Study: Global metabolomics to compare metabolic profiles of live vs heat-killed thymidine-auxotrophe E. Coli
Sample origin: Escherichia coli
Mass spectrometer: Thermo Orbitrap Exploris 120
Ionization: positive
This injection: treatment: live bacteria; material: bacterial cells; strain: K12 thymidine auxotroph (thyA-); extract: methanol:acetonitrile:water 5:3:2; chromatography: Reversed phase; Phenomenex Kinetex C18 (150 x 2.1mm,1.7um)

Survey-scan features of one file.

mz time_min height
172.133 2.47 2.1e5
502.374 2.47 1.0e5
188.128 2.47 1.0e5
546.400 2.47 8.3e4
353.249 2.47 5.7e4
485.854 2.47 5.2e4
159.969 2.47 5.0e4
183.988 2.47 4.2e4
758.570 2.47 3.2e4
284.331 2.47 1.8e5
458.348 2.47 8.9e4
542.427 2.47 7.0e4
414.321 2.48 1.0e5
642.437 2.48 7.0e4
498.400 2.48 6.2e4
419.277 2.48 4.8e4
523.246 2.48 3.8e4
507.272 2.48 4.9e5
502.317 2.48 4.1e5
530.348 2.48 2.7e5
553.328 2.48 1.6e5
485.290 2.48 1.5e5
375.250 2.48 7.9e4
370.295 2.49 8.8e4
454.374 2.49 6.4e4
190.135 2.49 1.2e5
114.103 2.49 5.4e4
363.250 2.49 3.4e4
175.098 2.50 6.7e4
529.382 2.50 5.7e4
410.348 2.50 4.1e4
385.379 2.50 4.0e4
134.071 2.50 3.3e4
142.134 2.50 3.3e4
359.126 2.50 4.5e4
366.322 2.50 3.5e4
697.594 2.50 3.2e4
485.113 2.51 2.6e5
480.157 2.51 1.9e5
445.120 2.51 1.2e5
